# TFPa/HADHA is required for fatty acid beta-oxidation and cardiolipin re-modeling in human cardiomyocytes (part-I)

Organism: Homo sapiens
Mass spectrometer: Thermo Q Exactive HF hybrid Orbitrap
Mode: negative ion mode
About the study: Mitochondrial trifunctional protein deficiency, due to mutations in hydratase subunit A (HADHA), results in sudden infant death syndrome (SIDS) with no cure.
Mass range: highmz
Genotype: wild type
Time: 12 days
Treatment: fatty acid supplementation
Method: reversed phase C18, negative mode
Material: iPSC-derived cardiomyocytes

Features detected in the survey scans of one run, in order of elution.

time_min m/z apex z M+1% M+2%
5.69 1476.0798 5.7e5 1 97 49
5.69 1506.1068 3.1e5 - - -
5.69 1303.0663 1.5e5 - - -
5.69 1282.0750 1.5e5 - - -
5.70 1287.0723 6.6e6 1 86 39
5.70 1470.1281 1.2e6 1 89 43
5.70 1544.1424 6.7e5 1 96 63
5.70 1521.1123 4.0e5 - - -
5.70 1281.0734 3.8e5 - - -
5.70 1261.0564 3.6e5 1 89 35
5.70 1462.1223 2.7e5 1 91 -
5.70 1304.0687 1.4e5 1 105 78
5.72 1562.1527 8.8e5 1 94 50
5.73 1528.1095 6.9e5 1 96 53
5.73 1313.0874 4.1e5 1 94 41
5.73 1554.1324 2.1e5 - - -
5.73 1489.1407 1.4e5 1 44 12
5.73 1496.1442 7.9e5 1 94 -
5.73 1570.1562 1.4e5 1 97 -
5.74 1555.1375 1.9e5 1 65 -
5.74 1588.1701 3.1e5 1 87 61
5.74 1617.2246 2.2e5 - - -
5.75 1616.2209 2.2e5 - - -
5.76 1522.1589 6.8e5 1 91 49
5.76 1550.2099 3.8e5 1 89 45
5.76 1536.2006 2.0e5 1 95 47
5.76 1427.0680 1.7e5 - - -
5.77 1420.1125 4.4e5 1 88 41
5.77 1531.1250 1.5e5 1 50 -
5.78 1498.1536 4.8e5 1 76 36
5.78 1226.0411 3.7e5 1 83 34
5.78 1328.0874 2.0e5 1 85 43
5.78 1289.8464 1.9e5 1 75 35
5.80 1263.8310 3.3e6 1 73 30
5.80 1446.1289 4.8e5 1 93 44
5.80 1376.0483 3.3e5 1 78 39
5.80 1513.1411 1.4e5 1 93 67
5.82 1402.0639 3.1e6 1 86 41
5.82 1253.0599 3.0e6 1 42 13
5.82 1470.0897 1.2e6 1 91 42
5.82 1424.0463 4.0e5 1 89 63
5.82 1494.0875 3.3e5 1 88 -
5.82 1492.0751 1.8e5 1 78 -
5.84 1252.0565 3.5e6 - - -
5.84 1474.0598 4.7e5 1 88 57
5.84 1320.0819 4.6e5 1 84 42
5.84 1542.0861 1.4e5 1 104 -
5.84 1452.0808 8.0e6 1 92 45
5.84 1302.0718 6.0e6 1 85 41
5.84 1546.1533 3.9e5 1 99 56
5.84 1290.0713 2.9e5 1 74 33
5.84 1544.1022 2.9e5 1 99 -
5.86 1520.1045 2.1e6 1 98 50
5.86 1278.0698 1.7e5 - - -
5.88 1502.0953 2.2e7 1 96 48
5.88 1528.1096 2.8e6 1 94 49
5.88 1524.0748 6.9e5 1 97 56
5.88 1428.0789 5.4e5 1 95 48
5.88 1397.0826 2.8e5 1 94 52
5.88 1482.1070 2.0e5 1 38 -
5.88 1496.1077 1.5e5 - - -
5.88 1501.8681 1.5e5 - - -
5.88 1524.1729 1.4e5 - - -
5.89 1478.0961 3.8e6 1 92 48
5.89 1588.1673 6.8e5 1 97 54
5.89 1563.1564 2.6e5 - - -
5.91 1509.1747 9.6e5 1 94 58
5.91 1500.0762 3.0e5 1 93 -
5.91 1562.1518 2.5e5 - - -
5.91 1564.1647 2.8e5 1 75 34
5.92 1546.1205 3.1e5 1 93 48
5.92 1485.1754 4.1e5 1 94 52
5.92 1535.1908 2.9e5 1 97 51
5.92 1301.0874 1.9e5 - - -
5.92 1353.8618 1.8e5 1 73 42
5.94 1512.1324 5.4e5 1 96 -
5.94 1579.2395 2.0e5 1 94 50
5.97 1488.1372 7.6e5 1 92 49
5.97 1514.1504 6.8e5 - - -
5.97 1568.1864 3.6e5 1 99 41
5.98 1515.1558 5.3e5 1 46 17
5.98 1608.2176 4.2e5 1 94 53
5.98 1594.2047 2.4e5 1 93 42
5.98 1631.2706 2.0e5 1 103 58
5.99 1537.2065 1.7e5 1 55 -
6.00 1605.2335 2.7e5 1 105 55
6.00 1522.1211 2.0e5 1 95 54
6.01 1657.2845 3.1e5 1 106 60
6.01 1643.2652 1.8e5 1 97 49
6.01 1665.1841 1.5e5 1 57 26
6.01 1592.1518 2.0e5 1 38 -
6.01 1580.2204 1.9e5 1 51 -
6.02 1582.1793 2.1e6 1 97 53
6.02 1564.1312 4.7e5 1 103 54
6.02 1590.1467 3.7e5 1 96 -
6.02 1579.2172 1.8e5 - - -
6.02 1664.1795 1.5e5 - - -
6.04 1345.1134 2.8e5 1 86 -
6.05 1634.2311 2.3e6 1 101 56
6.05 1556.1637 1.7e6 1 97 50
6.05 1620.2157 1.2e6 1 98 52
6.05 1319.0981 3.0e5 1 89 42
6.05 1538.1390 2.5e5 1 92 -
6.05 1703.2227 1.9e5 - - -
6.05 1716.2365 1.5e5 1 105 66
6.06 1541.1653 1.9e5 - - -
6.06 1660.2467 1.8e5 1 97 57
6.06 1702.2189 1.8e5 - - -
6.06 1611.2001 1.4e5 1 71 -
6.09 1506.1489 1.2e6 1 94 44
6.09 1488.1005 2.4e5 1 92 -
6.09 1588.1506 1.8e5 1 96 -
6.10 1438.0867 4.9e5 1 88 41
6.11 1460.0679 2.2e5 1 88 42
6.11 1532.1595 2.8e5 1 94 48
6.12 1494.0874 1.8e5 1 89 89
6.13 1472.1070 3.9e5 1 89 46
6.13 1284.0829 2.0e5 1 80 38
6.13 1486.0832 2.3e5 1 95 -
6.13 1464.1021 6.2e5 1 88 42
6.14 1522.1119 3.5e5 1 53 -
6.14 1558.1801 2.3e5 1 99 45
6.14 1566.1827 1.9e5 - - -
6.16 1515.1089 2.0e5 - - -
6.16 1490.1177 5.4e6 1 93 -
6.16 1498.1220 3.2e6 1 92 42
6.16 1310.0982 2.4e6 1 87 41
6.16 1513.1014 9.4e5 - - -
6.16 1318.1028 8.6e5 1 87 40
6.16 1493.1265 8.5e5 - - -
6.16 1520.1018 5.7e5 1 94 -
6.16 1567.1864 1.7e5 1 76 49
6.18 1492.1236 2.4e6 - - -
6.18 1512.0980 1.0e6 - - -
6.18 1514.1048 5.1e5 - - -
6.18 1494.1304 2.3e5 1 25 -
6.20 1335.8517 2.9e6 1 76 33
6.20 1395.8729 1.4e6 1 80 37
6.20 1516.1306 7.2e5 1 94 47
6.20 1381.8569 5.1e5 1 82 36
6.20 1524.1363 7.9e5 1 91 45
6.20 1369.8578 7.0e5 1 78 -
6.20 1398.8507 3.1e5 1 72 -
6.20 1538.1130 2.0e5 1 98 -
6.20 1548.1279 1.5e5 1 51 -
6.20 1542.1404 1.4e5 - - -
6.22 1355.8418 2.7e5 1 77 41
6.22 1309.8367 1.5e6 1 72 32
6.22 1371.8266 8.9e5 1 100 79
6.22 1345.8131 6.3e5 1 76 60
6.22 1546.1195 2.2e5 1 98 -
6.22 1463.8619 1.4e5 1 82 37
6.30 1524.1412 2.2e5 1 93 -
6.30 1574.1482 1.9e5 1 84 76
6.33 1558.1585 3.5e6 1 100 53
6.33 1580.1393 1.2e6 1 96 53
6.33 1532.1432 8.6e5 1 98 52
6.33 1550.1707 3.4e5 1 94 51
6.33 1554.1219 2.9e5 1 101 54
6.34 1526.1915 5.8e5 1 93 48
6.35 1912.3537 2.1e5 1 118 -
6.36 1343.1351 4.6e5 1 93 44
6.36 1914.3604 1.5e5 1 45 20
6.38 1274.7985 1.4e5 1 76 32
6.41 1267.1047 2.8e5 1 83 37
6.43 1406.0974 2.0e5 1 88 41
6.43 1428.0781 1.4e5 1 91 40
6.44 1484.1417 2.5e5 1 86 43
6.44 1506.1241 1.7e5 1 85 -
6.45 1454.0944 3.1e5 1 88 49
6.45 1434.1211 1.9e5 - - -
6.46 1432.1128 4.5e5 1 92 -
6.46 1510.1579 3.2e5 1 84 43
6.46 1532.1403 1.9e5 1 90 54
6.47 1480.1094 7.2e5 - - -
6.47 1482.1170 3.5e5 1 39 -
6.47 1481.1127 6.5e5 - - -
6.48 1458.1282 1.3e6 1 91 43
6.49 1548.1351 4.5e5 1 96 55
6.49 1508.1397 2.0e5 1 81 -
6.49 1526.1535 9.1e5 1 95 50
6.50 1594.1787 2.0e5 1 96 54
6.50 1557.2475 1.8e5 1 56 -
6.51 1556.2447 1.9e5 - - -
6.51 1623.2400 1.6e5 1 124 -
6.52 1541.2376 1.1e6 1 99 51
6.52 1609.2634 8.7e5 1 102 55
6.52 1591.2524 1.5e5 1 103 60
6.53 1518.2403 2.2e5 - - -
6.54 1670.3525 9.5e5 1 105 62
6.54 1567.2522 2.9e5 1 95 47
6.54 1752.3553 2.8e5 1 114 65
6.54 1517.2362 2.7e5 - - -
6.54 1766.3710 2.0e5 1 109 66
6.54 1583.2511 1.4e5 1 85 42
6.55 1684.3683 1.6e6 1 109 65
6.58 1658.3536 1.0e6 1 104 67
6.58 1644.3382 6.0e5 1 99 56
6.58 1726.3404 1.9e5 1 106 66
6.58 1740.3539 1.6e5 1 89 62
6.60 1632.3386 3.0e5 1 104 82
6.60 1618.3241 1.7e5 1 102 55
6.81 1590.2689 1.9e5 - - -
6.81 1562.1900 1.8e5 1 97 -
6.82 1591.2705 2.2e5 - - -
6.82 1400.8674 1.4e5 - - -
6.84 1337.8693 1.5e6 1 77 34
6.84 1397.8917 6.6e5 1 80 36
6.84 1373.8460 4.5e5 1 78 66
6.84 1383.8746 3.1e5 1 77 38
6.84 1419.8736 1.6e5 1 81 37
6.84 1465.8792 1.5e5 1 78 36
7.23 1688.4029 3.6e5 1 107 68
7.23 1674.3861 2.2e5 1 102 61
8.02 1468.9367 1.9e5 - - -
8.04 1467.9325 2.1e5 - - -
8.05 1395.9346 2.0e6 1 87 38
8.05 1417.9175 5.7e5 1 84 51
8.05 1446.9494 7.7e5 - - -
8.05 1496.9589 5.1e5 - - -
8.05 1519.9624 3.0e5 1 88 52
8.05 1551.9046 2.1e5 1 89 71
8.05 1578.9295 2.0e5 1 80 36
8.06 1498.9826 1.0e6 - - -
8.06 1500.9939 1.7e5 - - -
8.08 1503.8871 2.0e5 1 59 -
8.08 1465.9135 1.7e5 - - -
8.08 1422.9535 1.7e7 1 48 16
8.08 1471.9625 1.3e7 1 91 45
8.08 1443.9311 4.4e6 1 91 45
8.08 1493.9461 3.1e6 1 93 45
8.08 1525.9347 4.6e5 1 93 -
8.08 1501.8903 2.7e5 - - -
8.08 1576.9543 2.5e5 1 71 -
8.08 1512.9222 1.6e5 - - -
8.08 1569.9400 1.4e5 1 100 55
8.08 1422.1570 1.4e5 - - -
8.09 1421.9500 2.0e7 - - -
8.09 1575.9511 3.6e5 - - -
8.09 1502.8921 2.7e5 - - -
8.09 1527.9336 2.7e5 - - -
8.09 1529.9100 2.2e5 - - -
8.09 1511.9187 2.0e5 - - -
8.09 1506.9229 1.5e5 1 83 39
8.09 1421.7419 1.4e5 1 74 -
8.12 1527.9110 2.2e5 1 119 -
8.13 1539.9351 1.6e5 - - -
8.13 1534.9430 1.4e5 - - -
8.14 1454.9748 1.6e5 - - -
8.14 1450.9743 2.0e7 - - -
8.14 1448.7537 7.4e5 - - -
8.14 1467.9354 4.8e5 - - -
8.14 1549.8971 3.0e5 1 40 -
8.14 1447.6889 3.0e5 - - -
8.14 1485.9129 2.9e5 - - -
8.14 1448.3003 1.7e5 - - -
8.15 1448.1362 5.7e5 - - -
8.15 1432.9335 2.2e5 1 79 -
8.16 1547.8966 5.1e5 - - -
8.16 1449.1374 4.4e5 - - -
8.16 1449.2436 2.8e5 - - -
8.18 1468.4440 2.8e5 - - -
8.18 1447.9646 1.4e8 1 91 43
8.18 1469.9453 1.5e7 1 86 -
8.18 1451.9775 5.4e6 1 23 6
8.18 1448.1786 9.6e5 1 87 37
8.18 1447.7515 9.4e5 - - -
8.18 1545.9296 7.2e5 1 90 -
8.18 1446.9585 5.2e5 - - -
8.18 1548.8917 4.8e5 - - -
8.18 1448.2395 3.2e5 - - -
8.18 1486.9196 2.8e5 1 69 33
8.18 1466.9423 2.6e5 2 233 -
8.18 1468.9472 2.3e5 - - -
8.18 1433.9286 2.1e5 - - -
8.18 1500.9818 1.8e5 - - -
8.18 1539.9351 1.7e5 - - -
8.18 1447.6297 1.4e5 - - -
8.19 1538.9415 4.1e5 - - -
8.20 1547.9368 2.1e5 - - -
8.20 1619.9374 1.5e5 1 104 46
8.21 1551.9476 9.3e5 1 96 60
8.21 1527.9064 4.3e5 1 93 84
8.21 1537.9275 4.0e5 - - -
8.21 1491.9285 3.1e5 1 86 -
8.21 1532.9393 2.9e5 1 70 39
8.21 1627.9415 1.7e5 1 106 54
8.21 1633.9588 1.9e5 1 90 -
8.23 1556.9239 1.8e5 - - -
8.26 1563.9492 1.9e5 - - -
8.26 1478.9943 1.7e5 - - -
8.27 1519.9536 1.5e5 - - -
8.28 1473.9806 1.7e7 1 91 45
8.28 1495.9618 4.4e6 1 91 49
8.28 1577.9677 4.4e5 1 103 69
8.28 1555.9249 3.5e5 - - -
8.28 1580.9439 3.2e5 1 77 37
8.28 1571.9521 2.2e5 1 91 -
8.28 1517.9441 1.7e5 1 112 -
8.28 1564.9530 1.5e5 1 49 -
8.28 1558.9548 1.5e5 1 80 37
8.32 1435.9659 4.1e5 1 90 38
8.32 1371.9333 1.6e5 1 81 38
8.37 1524.9943 2.0e5 - - -
8.38 1420.9354 3.7e5 - - -
8.38 1397.9489 1.3e6 1 87 40
8.38 1523.9868 5.1e5 - - -
8.38 1419.9320 4.1e5 - - -
8.41 1495.9619 2.0e6 1 99 50
8.41 1577.9670 2.4e5 1 87 -
8.43 1527.9377 2.4e5 1 83 -
8.44 1423.9658 1.1e7 1 88 41
8.44 1474.9829 8.0e6 - - -
8.44 1499.9954 4.3e6 1 96 46
8.44 1445.9468 2.5e6 1 85 -
8.44 1521.9784 1.1e6 1 93 -
8.44 1532.9261 1.4e5 - - -
8.46 1526.0082 5.0e5 1 92 36
8.46 1529.9197 3.8e5 1 106 83
8.46 1535.9644 1.9e5 - - -
8.46 1473.9762 9.5e6 - - -
8.46 1493.9404 2.4e5 1 91 -
8.46 1504.0095 2.2e5 1 20 -
8.46 1635.9690 1.6e5 1 107 51
8.46 1558.9489 1.5e5 - - -
8.48 1550.9161 1.5e5 - - -
8.50 1449.9807 1.0e8 1 88 42
8.50 1471.9615 1.3e7 1 91 -
8.50 1553.9666 9.0e5 1 94 54
8.50 1449.7665 7.2e5 1 74 37
8.50 1450.1944 7.1e5 1 81 35
8.50 1547.9461 6.6e5 1 81 38
8.50 1487.9290 2.6e5 1 89 60
8.50 1549.8941 2.5e5 1 105 -
8.50 1534.9507 2.5e5 - - -
8.50 1450.2566 2.5e5 2 216 -
8.50 1449.7049 2.2e5 - - -
8.50 1470.4614 1.9e5 - - -
8.50 1635.9620 1.7e5 - - -
8.50 1468.9534 1.7e5 2 196 -
8.50 1629.9435 1.6e5 - - -
8.50 1621.9576 1.4e5 1 84 -
8.51 1539.9453 4.4e5 1 77 33
8.51 1434.9586 1.5e5 1 84 -
8.53 1475.9956 3.5e7 1 92 46
8.53 1476.2152 2.3e5 1 103 -
8.53 1482.4645 2.1e5 2 92 -
8.53 1576.9366 1.4e5 1 66 -
8.57 1497.9770 6.2e6 1 89 -
8.57 1579.9812 6.2e5 1 93 59
8.57 1556.9397 5.0e5 1 85 -
8.57 1582.9591 3.9e5 - - -
8.57 1481.0101 3.5e5 1 26 -
8.57 1573.9671 2.5e5 1 103 65
8.57 1475.7760 2.2e5 1 89 39
8.57 1565.9627 2.1e5 1 95 51
8.57 1475.8190 1.5e5 1 100 -
8.57 1513.9477 1.4e5 1 100 61
8.57 1560.9709 2.1e5 1 81 38
8.57 1655.9686 1.6e5 1 73 -
8.58 1520.9623 2.1e5 - - -
8.58 1558.9329 2.0e5 - - -
8.59 1661.9897 1.6e5 1 83 -
8.59 1583.9579 2.9e5 1 45 20
8.60 1519.9571 2.0e5 - - -
8.61 1437.9809 2.4e5 1 85 39
8.67 1463.9982 2.1e5 - - -
8.68 1526.0019 4.4e5 1 41 -
8.68 1465.0016 1.9e5 - - -
8.70 1502.0121 2.7e6 1 93 47
8.70 1523.9939 9.2e5 1 92 -
8.70 1373.9491 1.4e5 1 89 39
8.76 1399.9648 7.2e5 1 85 41
8.76 1528.0264 4.9e5 1 96 43
8.76 1421.9476 2.3e5 1 84 -
8.76 1447.9630 1.1e6 - - -
8.76 1550.0121 1.4e5 1 102 -
8.79 1425.9812 4.4e6 1 86 41
8.79 1448.9665 1.0e6 - - -
8.79 1532.9386 3.9e5 1 83 42
8.79 1631.9697 1.4e5 - - -
8.79 1495.9604 2.2e5 - - -
8.81 1496.9651 2.1e5 - - -
8.82 1451.9967 3.4e7 1 88 43
8.82 1473.9774 7.1e6 1 90 55
8.82 1555.9816 6.6e5 1 103 70
8.82 1531.9359 3.7e5 - - -
8.82 1541.9637 2.7e5 1 99 51
8.82 1452.2106 2.3e5 1 72 43
8.82 1451.7818 2.2e5 - - -
8.82 1536.9692 1.9e5 1 88 36
8.82 1637.9899 1.7e5 1 99 -
8.82 1632.9694 1.4e5 - - -
8.83 1549.9633 2.7e5 1 109 46
8.83 1577.9805 1.8e5 - - -
8.87 1478.0116 1.9e7 1 91 45
8.87 1499.9928 4.6e6 1 92 -
8.87 1581.9974 4.6e5 1 90 64
8.87 1575.9836 2.2e5 1 86 -
8.87 1567.9820 1.9e5 1 92 47
